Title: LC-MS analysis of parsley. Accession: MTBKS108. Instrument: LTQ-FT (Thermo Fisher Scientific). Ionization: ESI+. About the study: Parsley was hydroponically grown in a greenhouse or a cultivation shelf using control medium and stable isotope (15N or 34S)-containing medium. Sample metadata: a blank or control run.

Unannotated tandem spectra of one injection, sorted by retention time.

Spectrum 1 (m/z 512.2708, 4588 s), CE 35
182.9540 / 15%, 263.1154 / 22%, 422.3932 / 17%, 423.2222 / 22%, 468.9760 / 30%, 477.2244 / 23%, 481.7972 / 29%, 494.2313 / 100%, 495.3828 / 17%, 496.7250 / 19%

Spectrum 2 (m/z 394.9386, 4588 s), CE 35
198.9924 / 3%, 301.2750 / 6%, 306.2789 / 3%, 335.1707 / 8%, 349.2524 / 4%, 363.2076 / 3%, 366.8089 / 3%, 376.4341 / 26%, 377.3615 / 100%, 385.2459 / 3%

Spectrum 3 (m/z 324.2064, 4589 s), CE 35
212.1880 / 3%, 268.1782 / 100%

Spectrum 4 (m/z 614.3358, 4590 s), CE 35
343.2853 / 27%, 477.2929 / 17%, 520.3777 / 25%, 565.3138 / 25%, 568.0261 / 41%, 569.2067 / 28%, 595.6368 / 100%, 596.3941 / 41%, 597.4028 / 33%, 605.2961 / 38%

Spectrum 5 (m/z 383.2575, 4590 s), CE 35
253.0061 / 3%, 266.9896 / 2%, 293.1881 / 2%, 323.2477 / 3%, 324.7708 / 3%, 337.3364 / 5%, 341.3995 / 10%, 342.0509 / 20%, 347.2639 / 2%, 365.3397 / 100%

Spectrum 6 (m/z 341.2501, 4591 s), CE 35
121.0509 / 3%, 135.0497 / 4%, 149.1603 / 3%, 245.1322 / 3%, 305.2582 / 2%, 323.2914 / 100%

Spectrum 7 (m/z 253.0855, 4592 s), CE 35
128.8988 / 7%, 151.0188 / 100%, 152.0276 / 14%, 185.0133 / 5%, 197.0497 / 8%, 213.0419 / 5%, 225.0019 / 9%, 226.1742 / 5%, 235.2246 / 4%, 238.2088 / 12%

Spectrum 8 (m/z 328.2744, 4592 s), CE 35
143.0034 / 3%, 214.0813 / 6%, 227.1866 / 6%, 228.1974 / 6%, 251.9848 / 6%, 282.2270 / 5%, 287.0775 / 6%, 292.2943 / 7%, 300.2233 / 3%, 310.2784 / 100%

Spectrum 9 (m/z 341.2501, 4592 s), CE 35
108.9868 / 4%, 121.0967 / 3%, 135.0656 / 5%, 147.0395 / 2%, 161.0462 / 4%, 247.2386 / 4%, 300.9709 / 3%, 306.1911 / 3%, 323.2870 / 81%, 324.3506 / 100%

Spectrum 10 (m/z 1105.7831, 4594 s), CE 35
735.6481 / 52%, 848.7468 / 39%, 933.9419 / 56%, 962.8242 / 57%, 1034.0383 / 61%, 1061.7219 / 26%, 1071.7631 / 26%, 1078.3262 / 100%, 1082.5924 / 88%, 1087.7261 / 43%

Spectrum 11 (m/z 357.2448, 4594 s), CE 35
186.9903 / 2%, 263.2680 / 3%, 271.1178 / 3%, 296.3193 / 4%, 311.2048 / 4%, 315.6931 / 11%, 321.3271 / 10%, 325.2408 / 3%, 339.3230 / 100%, 347.9467 / 3%

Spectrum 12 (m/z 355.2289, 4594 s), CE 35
267.1125 / 5%, 295.2984 / 3%, 313.7684 / 41%, 319.2895 / 3%, 326.3571 / 34%, 327.3899 / 8%, 331.3741 / 10%, 332.2065 / 3%, 337.2935 / 100%, 338.3176 / 3%

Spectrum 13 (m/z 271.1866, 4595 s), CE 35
128.9751 / 7%, 142.9674 / 6%, 147.0029 / 6%, 157.1184 / 5%, 170.9811 / 5%, 227.0348 / 6%, 229.2836 / 10%, 230.0776 / 7%, 235.2654 / 7%, 253.1744 / 100%

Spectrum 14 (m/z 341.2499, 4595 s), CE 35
307.2623 / 4%, 325.2968 / 100%

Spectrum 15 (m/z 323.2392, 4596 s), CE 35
134.9743 / 12%, 169.1243 / 15%, 183.0995 / 19%, 185.0964 / 21%, 265.1000 / 24%, 267.2352 / 13%, 268.2295 / 23%, 287.2326 / 12%, 305.2640 / 100%, 308.3419 / 24%

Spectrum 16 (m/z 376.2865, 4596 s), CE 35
236.1689 / 8%, 313.2582 / 12%, 314.1284 / 11%, 318.2250 / 7%, 334.9297 / 35%, 341.2596 / 71%, 357.7519 / 30%, 359.2147 / 100%, 367.1453 / 9%, 367.7595 / 9%

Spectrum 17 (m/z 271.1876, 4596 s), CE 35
129.0715 / 6%, 147.0322 / 6%, 157.0251 / 12%, 165.1427 / 6%, 171.1411 / 6%, 215.1392 / 9%, 225.1422 / 5%, 230.0297 / 9%, 234.9468 / 6%, 253.2421 / 100%

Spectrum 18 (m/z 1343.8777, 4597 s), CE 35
1313.7002 / 100%

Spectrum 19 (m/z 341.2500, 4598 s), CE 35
307.2611 / 3%, 325.1486 / 100%

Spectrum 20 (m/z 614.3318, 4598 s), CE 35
237.1400 / 15%, 425.3669 / 15%, 568.5912 / 27%, 572.6177 / 14%, 582.2872 / 14%, 591.9771 / 25%, 595.3264 / 26%, 596.2311 / 100%, 597.2760 / 13%, 605.5161 / 22%

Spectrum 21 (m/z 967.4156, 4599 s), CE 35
409.1692 / 26%, 692.3467 / 31%, 864.2829 / 14%, 894.1870 / 16%, 907.9166 / 100%, 915.7994 / 17%, 921.0963 / 34%, 923.4329 / 23%, 949.0183 / 37%, 950.6226 / 21%

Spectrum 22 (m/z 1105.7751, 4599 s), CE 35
985.9824 / 43%, 1047.7625 / 40%, 1053.3069 / 56%, 1069.7911 / 31%, 1071.0223 / 35%, 1083.4458 / 28%, 1087.5623 / 68%, 1091.0659 / 21%, 1094.5706 / 100%

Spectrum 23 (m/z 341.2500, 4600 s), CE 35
307.2433 / 4%, 314.3729 / 5%, 325.3201 / 100%

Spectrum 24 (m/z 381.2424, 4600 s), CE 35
323.1964 / 4%, 335.3198 / 3%, 339.8906 / 2%, 363.2456 / 100%, 372.4224 / 4%

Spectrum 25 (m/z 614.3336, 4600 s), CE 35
497.4324 / 14%, 498.2258 / 19%, 569.5354 / 27%, 578.0914 / 26%, 579.1870 / 16%, 591.8832 / 24%, 596.0316 / 100%, 596.8981 / 28%, 602.2447 / 42%, 605.1531 / 23%

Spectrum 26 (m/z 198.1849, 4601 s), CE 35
68.9696 / 36%, 81.0273 / 39%, 83.0610 / 89%, 93.0494 / 38%, 94.9602 / 49%, 97.0153 / 100%, 107.0934 / 69%, 111.0038 / 35%, 121.0542 / 53%, 180.1036 / 33%

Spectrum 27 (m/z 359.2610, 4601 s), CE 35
231.1991 / 2%, 247.3058 / 3%, 251.2264 / 12%, 265.2060 / 7%, 318.1067 / 3%, 340.6620 / 75%, 341.3509 / 100%, 342.1685 / 3%

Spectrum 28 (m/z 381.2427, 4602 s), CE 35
293.2635 / 2%, 323.3468 / 4%, 335.0198 / 2%, 340.0812 / 2%, 362.3480 / 6%, 363.2943 / 100%, 364.3674 / 3%

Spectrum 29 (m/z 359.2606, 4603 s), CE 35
202.1490 / 3%, 251.1711 / 7%, 265.3142 / 4%, 313.0145 / 3%, 323.3347 / 6%, 341.3209 / 100%

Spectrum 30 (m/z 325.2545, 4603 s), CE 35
109.0677 / 3%, 169.1851 / 3%, 170.9763 / 4%, 212.0419 / 3%, 213.1081 / 3%, 225.1323 / 3%, 247.2588 / 11%, 268.2232 / 32%, 269.2383 / 100%, 307.2529 / 31%

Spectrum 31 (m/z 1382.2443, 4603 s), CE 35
969.2859 / 18%, 1056.8336 / 31%, 1084.8770 / 100%, 1170.4128 / 98%, 1323.0933 / 42%, 1366.6466 / 99%

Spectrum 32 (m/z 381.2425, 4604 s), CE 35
321.3827 / 2%, 323.2472 / 3%, 335.3740 / 2%, 339.9499 / 3%, 362.3499 / 7%, 363.2898 / 100%, 364.2458 / 2%, 366.8942 / 2%

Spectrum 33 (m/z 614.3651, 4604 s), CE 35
394.3841 / 21%, 463.1205 / 16%, 508.8535 / 19%, 527.3546 / 16%, 559.4609 / 20%, 568.2484 / 45%, 577.8847 / 17%, 582.2828 / 27%, 596.1475 / 100%, 597.1074 / 44%

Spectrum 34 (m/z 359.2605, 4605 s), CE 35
148.9469 / 2%, 202.1721 / 3%, 251.2311 / 11%, 265.2855 / 4%, 312.3232 / 3%, 317.3463 / 2%, 323.1399 / 6%, 341.3048 / 100%

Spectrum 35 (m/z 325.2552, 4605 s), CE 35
95.1113 / 3%, 122.9555 / 4%, 171.0853 / 3%, 211.1963 / 3%, 213.1348 / 5%, 247.2987 / 12%, 268.1852 / 33%, 269.1693 / 100%, 297.2893 / 3%, 307.1949 / 35%

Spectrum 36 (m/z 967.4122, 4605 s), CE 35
654.9001 / 21%, 712.9146 / 15%, 714.3548 / 29%, 767.6373 / 14%, 824.8608 / 30%, 898.6551 / 40%, 909.5449 / 17%, 948.6396 / 83%, 949.3795 / 19%, 958.7141 / 100%

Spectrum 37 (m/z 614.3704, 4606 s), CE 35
309.2334 / 33%, 396.4442 / 24%, 511.1619 / 20%, 541.4860 / 18%, 569.5475 / 32%, 585.2679 / 18%, 595.7486 / 98%, 596.4424 / 100%, 597.4620 / 23%, 604.6256 / 34%

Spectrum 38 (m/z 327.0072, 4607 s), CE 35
128.9596 / 5%, 175.0033 / 11%, 213.0551 / 7%, 227.0346 / 5%, 250.9678 / 62%, 270.1895 / 8%, 281.1179 / 5%, 291.3202 / 6%, 308.2246 / 8%, 309.3368 / 100%

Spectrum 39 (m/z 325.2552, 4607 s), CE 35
109.1185 / 4%, 168.9855 / 3%, 171.0407 / 4%, 185.2375 / 3%, 213.1506 / 3%, 225.1989 / 4%, 267.0268 / 3%, 268.1999 / 35%, 269.1641 / 100%, 307.3445 / 36%

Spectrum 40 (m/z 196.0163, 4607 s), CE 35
135.0671 / 14%, 137.9877 / 87%, 139.0861 / 17%, 152.0466 / 6%, 154.9758 / 100%, 167.0090 / 5%, 172.9176 / 7%, 177.0770 / 12%, 178.1031 / 17%, 184.2157 / 21%

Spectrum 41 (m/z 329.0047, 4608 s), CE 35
98.8733 / 5%, 174.9187 / 16%, 177.0203 / 10%, 250.8690 / 49%, 253.0045 / 100%, 282.2728 / 4%, 297.2654 / 4%, 310.2350 / 70%, 311.2144 / 19%, 319.8839 / 4%

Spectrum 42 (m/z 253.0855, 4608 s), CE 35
98.9970 / 6%, 129.0491 / 11%, 150.9436 / 100%, 151.8288 / 5%, 174.9326 / 9%, 177.0672 / 9%, 197.0599 / 6%, 224.9993 / 12%, 235.0321 / 7%, 238.1107 / 12%

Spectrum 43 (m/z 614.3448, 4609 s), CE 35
341.0759 / 22%, 344.9775 / 17%, 395.4822 / 39%, 493.8043 / 18%, 553.9805 / 23%, 557.7039 / 17%, 570.6544 / 22%, 595.7382 / 100%, 596.5180 / 29%, 601.1141 / 19%

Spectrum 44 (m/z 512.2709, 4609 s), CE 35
255.2449 / 22%, 265.2376 / 28%, 312.3786 / 53%, 414.4575 / 20%, 427.2507 / 19%, 436.6517 / 26%, 451.2983 / 27%, 493.5292 / 100%, 494.4100 / 64%, 495.3109 / 56%

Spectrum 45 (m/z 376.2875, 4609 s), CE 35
252.1405 / 33%, 277.2742 / 17%, 285.2231 / 17%, 297.8212 / 19%, 320.1298 / 66%, 330.0405 / 46%, 334.8181 / 55%, 341.3081 / 100%, 355.3067 / 36%, 359.2093 / 67%

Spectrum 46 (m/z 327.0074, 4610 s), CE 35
129.0800 / 5%, 143.0233 / 8%, 174.8974 / 15%, 213.2388 / 7%, 227.1451 / 7%, 249.2805 / 10%, 250.9497 / 81%, 269.2279 / 5%, 281.1508 / 5%, 309.2648 / 100%

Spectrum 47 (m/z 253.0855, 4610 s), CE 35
129.0883 / 10%, 151.0007 / 100%, 152.0871 / 11%, 174.9591 / 13%, 176.9259 / 12%, 197.0751 / 9%, 217.0651 / 8%, 225.2287 / 11%, 235.2415 / 19%, 238.0947 / 13%

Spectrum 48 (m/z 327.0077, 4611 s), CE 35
129.0397 / 5%, 142.9731 / 5%, 175.0027 / 14%, 213.1901 / 5%, 227.0966 / 6%, 250.9238 / 67%, 270.1903 / 7%, 281.3078 / 6%, 308.2573 / 6%, 309.2288 / 100%

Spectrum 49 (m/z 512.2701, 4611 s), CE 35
312.3589 / 64%, 399.4000 / 23%, 423.4124 / 19%, 466.1328 / 100%, 470.8753 / 20%, 483.9628 / 29%, 493.3425 / 81%, 494.2726 / 90%, 495.0528 / 20%, 503.1309 / 78%

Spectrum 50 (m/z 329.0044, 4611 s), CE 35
99.0085 / 3%, 174.9815 / 19%, 176.9498 / 8%, 213.1832 / 3%, 250.8836 / 47%, 252.8859 / 100%, 287.8600 / 4%, 297.2669 / 3%, 310.2653 / 66%, 311.2201 / 21%

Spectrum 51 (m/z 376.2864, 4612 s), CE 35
272.2597 / 18%, 276.9698 / 22%, 311.8554 / 22%, 319.2999 / 31%, 332.2332 / 21%, 335.1385 / 60%, 341.3076 / 97%, 348.1955 / 31%, 359.1960 / 100%, 360.9723 / 17%

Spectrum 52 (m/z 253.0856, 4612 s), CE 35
98.9459 / 8%, 129.0505 / 12%, 150.9613 / 100%, 174.9426 / 10%, 176.9955 / 11%, 196.9952 / 7%, 225.1568 / 8%, 235.1755 / 15%, 238.0164 / 22%, 239.2168 / 6%

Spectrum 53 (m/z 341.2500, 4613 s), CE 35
108.9903 / 3%, 121.0254 / 4%, 135.1472 / 4%, 147.0331 / 2%, 149.1047 / 2%, 161.0865 / 2%, 305.2791 / 3%, 322.6760 / 5%, 323.2874 / 100%

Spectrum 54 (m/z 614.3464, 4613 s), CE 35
297.1588 / 32%, 539.4114 / 36%, 554.8724 / 25%, 568.4384 / 50%, 573.0811 / 32%, 581.9123 / 39%, 595.5236 / 80%, 596.2537 / 100%, 597.0452 / 44%, 598.5311 / 45%

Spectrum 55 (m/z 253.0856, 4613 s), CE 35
129.0621 / 10%, 129.9402 / 5%, 151.0059 / 100%, 152.0348 / 7%, 197.0894 / 7%, 225.1741 / 13%, 235.1889 / 9%, 236.1745 / 8%, 238.0349 / 17%, 239.0151 / 5%

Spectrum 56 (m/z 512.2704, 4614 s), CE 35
182.9929 / 24%, 195.1032 / 41%, 282.3066 / 34%, 312.3754 / 39%, 453.3978 / 45%, 467.2468 / 23%, 470.7288 / 26%, 493.5663 / 88%, 494.5553 / 100%, 495.4296 / 35%

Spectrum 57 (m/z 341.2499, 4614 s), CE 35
109.0694 / 3%, 121.0253 / 2%, 135.0889 / 3%, 146.9720 / 2%, 149.1194 / 3%, 161.1218 / 3%, 247.2927 / 4%, 305.3469 / 2%, 323.2751 / 100%

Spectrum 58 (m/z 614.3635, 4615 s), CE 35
344.2549 / 20%, 472.3476 / 25%, 546.2026 / 25%, 553.8590 / 22%, 568.7322 / 21%, 577.2532 / 25%, 595.1434 / 70%, 596.0313 / 100%, 596.7612 / 21%, 597.5039 / 26%

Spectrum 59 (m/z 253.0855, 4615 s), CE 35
128.9239 / 11%, 151.0058 / 100%, 152.1483 / 22%, 212.9698 / 6%, 225.2358 / 11%, 226.0740 / 5%, 235.2062 / 7%, 236.1761 / 6%, 238.1337 / 17%, 239.2500 / 6%

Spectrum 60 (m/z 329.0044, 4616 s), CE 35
174.9040 / 24%, 177.0618 / 12%, 214.2094 / 4%, 248.8403 / 4%, 251.0638 / 47%, 252.9307 / 100%, 288.0638 / 5%, 292.2937 / 5%, 310.2641 / 74%, 311.2378 / 22%
